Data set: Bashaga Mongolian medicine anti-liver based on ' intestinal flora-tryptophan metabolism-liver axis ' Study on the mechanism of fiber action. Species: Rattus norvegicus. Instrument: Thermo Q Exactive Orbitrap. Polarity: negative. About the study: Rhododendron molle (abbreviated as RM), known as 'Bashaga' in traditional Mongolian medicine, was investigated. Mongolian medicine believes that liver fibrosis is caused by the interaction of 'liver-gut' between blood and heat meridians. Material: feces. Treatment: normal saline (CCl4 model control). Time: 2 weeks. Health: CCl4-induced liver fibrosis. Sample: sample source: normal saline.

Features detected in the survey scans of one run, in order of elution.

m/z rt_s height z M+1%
536.147 127 1.3e5 - -
473.151 127 1.2e5 - -
184.072 127 1.2e5 - -
459.136 127 1.1e5 - -
125.023 127 1.1e5 - -
124.006 127 1.1e5 - -
233.972 127 1.1e5 - -
476.126 127 1.1e5 - -
187.108 127 1.1e5 - -
238.976 127 9.8e4 - -
200.949 127 9.6e4 - -
174.076 127 9.4e4 - -
140.082 127 9.1e4 - -
306.113 127 9.0e4 - -
208.028 127 8.2e4 - -
209.012 127 8.0e4 - -
217.119 127 7.9e4 - -
827.267 127 7.9e4 - -
231.098 127 7.7e4 - -
222.992 127 7.7e4 - -
242.078 127 7.1e4 - -
413.130 127 7.0e4 - -
311.099 127 6.7e4 - -
158.045 127 5.8e4 - -
269.879 127 5.8e4 - -
204.087 127 5.4e4 - -
175.060 127 5.1e4 - -
462.110 127 4.9e4 - -
275.994 127 4.8e4 - -
318.131 127 4.7e4 - -
314.056 127 4.2e4 - -
127.014 127 4.2e4 - -
234.008 127 4.2e4 - -
325.114 127 3.7e4 - -
357.050 127 3.6e4 - -
371.120 127 3.5e4 - -
176.986 127 3.3e4 - -
250.003 127 3.1e4 - -
263.035 127 3.1e4 - -
250.998 127 2.9e4 - -
294.029 127 2.8e4 - -
187.904 127 2.6e4 - -
228.062 127 2.6e4 - -
189.931 127 1.6e4 - -
245.078 129 2.7e5 - -
299.958 129 2.3e5 - -
188.949 129 2.1e5 - -
231.967 129 2.1e5 - -
305.136 129 2.0e5 - -
218.982 129 1.3e5 - -
309.040 129 8.2e4 - -
385.038 129 8.1e4 - -
173.962 129 7.8e4 - -
305.081 129 7.7e4 1 27
615.178 129 6.5e4 - -
218.103 129 6.2e4 - -
157.011 129 6.0e4 - -
172.954 129 5.8e4 - -
281.088 129 5.0e4 - -
171.029 129 4.6e4 - -
499.040 129 4.1e4 - -
250.039 129 3.9e4 - -
211.028 129 3.7e4 - -
188.092 129 3.4e4 - -
189.956 129 3.1e4 - -
337.071 129 2.9e4 - -
120.898 129 2.8e4 - -
348.859 129 2.8e4 - -
248.078 129 2.6e4 - -
323.099 129 2.6e4 - -
231.931 131 2.5e5 - -
213.889 131 1.2e5 - -
233.947 131 1.1e5 - -
215.886 131 7.7e4 - -
144.958 131 7.3e4 - -
178.920 131 6.8e4 - -
229.952 131 6.8e4 - -
259.872 131 6.7e4 - -
207.939 131 6.6e4 - -
334.035 131 6.1e4 - -
320.045 131 5.2e4 - -
243.135 131 5.1e4 - -
270.936 131 4.9e4 - -
235.972 131 4.4e4 - -
346.056 131 4.4e4 - -
189.040 131 3.3e4 - -
105.935 131 3.2e4 - -
240.908 131 3.1e4 - -
181.017 131 2.2e4 - -
280.104 133 1.2e5 - -
205.028 133 9.9e4 - -
251.077 133 5.5e4 - -
223.937 133 4.7e4 - -
296.089 133 3.3e4 - -
130.050 133 1.8e4 - -
129.055 133 1.8e4 - -
275.125 135 3.2e5 1 13
221.950 135 2.6e5 - -
174.040 135 1.8e5 - -
148.043 135 1.1e5 - -
143.045 135 1.1e5 - -
240.924 135 1.0e5 - -
250.953 135 9.8e4 - -
293.974 135 5.9e4 - -
251.983 135 4.8e4 - -
257.857 135 4.2e4 - -
295.061 135 3.7e4 - -
273.966 135 3.7e4 - -
106.942 135 3.6e4 - -
281.126 135 2.8e4 - -
267.927 135 2.6e4 - -
295.939 135 2.2e4 - -
114.950 135 1.8e4 - -
272.089 138 2.8e5 - -
137.035 138 1.9e5 - -
282.866 138 1.3e5 - -
284.864 138 1.2e5 - -
267.955 138 9.2e4 - -
284.958 138 8.8e4 - -
292.896 138 5.6e4 - -
284.946 138 4.2e4 - -
286.861 138 3.6e4 - -
274.929 138 2.4e4 - -
188.932 138 2.2e4 - -
117.055 138 1.9e4 - -
259.878 140 2.0e5 - -
231.882 140 1.5e5 - -
278.865 140 1.2e5 - -
216.881 140 1.2e5 - -
511.178 140 1.1e5 1 21
206.860 140 7.9e4 - -
258.902 140 7.8e4 - -
177.844 140 6.9e4 - -
291.884 140 3.9e4 - -
233.880 140 3.7e4 - -
174.863 140 3.2e4 - -
251.822 140 2.6e4 - -
346.843 140 2.0e4 - -
276.868 142 3.7e5 - -
161.913 142 3.1e5 - -
205.839 142 2.7e5 - -
207.836 142 2.6e5 - -
252.916 142 2.1e5 - -
261.851 142 1.9e5 - -
232.858 142 1.6e5 - -
247.892 142 1.5e5 - -
145.930 142 1.3e5 - -
204.863 142 1.2e5 - -
215.868 142 1.2e5 - -
234.856 142 1.1e5 - -
201.801 142 1.1e5 - -
179.936 142 1.1e5 - -
203.855 142 1.0e5 - -
242.887 142 1.0e5 - -
352.854 142 9.9e4 - -
209.833 142 9.9e4 - -
253.843 142 8.8e4 - -
217.865 142 8.6e4 - -
161.849 142 8.2e4 - -
269.907 142 8.1e4 - -
205.853 142 8.1e4 - -
286.897 142 8.1e4 - -
309.856 142 7.5e4 - -
241.911 142 7.5e4 - -
218.876 142 7.3e4 - -
225.897 142 7.0e4 - -
262.858 142 6.9e4 - -
278.841 142 6.6e4 - -
187.850 142 5.7e4 - -
163.940 142 5.6e4 - -
163.913 142 5.1e4 - -
217.861 142 5.0e4 - -
148.918 142 4.7e4 - -
259.835 142 4.7e4 - -
369.844 142 4.5e4 - -
262.851 142 4.3e4 - -
280.869 142 4.1e4 - -
173.870 142 3.8e4 - -
326.847 142 3.7e4 - -
162.913 142 3.5e4 - -
246.886 142 3.3e4 - -
295.831 142 3.3e4 - -
316.779 142 3.3e4 - -
287.926 142 3.1e4 - -
241.793 142 2.9e4 - -
218.853 142 2.9e4 - -
378.779 142 2.9e4 - -
220.873 142 2.8e4 - -
244.884 142 2.8e4 - -
305.840 142 2.7e4 - -
290.854 142 2.6e4 - -
227.894 142 2.6e4 - -
218.868 142 2.6e4 - -
210.950 142 2.6e4 - -
192.958 142 2.6e4 - -
295.843 142 2.5e4 - -
214.859 142 2.5e4 - -
243.992 144 3.8e4 - -
246.955 144 3.8e4 - -
164.057 146 2.4e5 - -
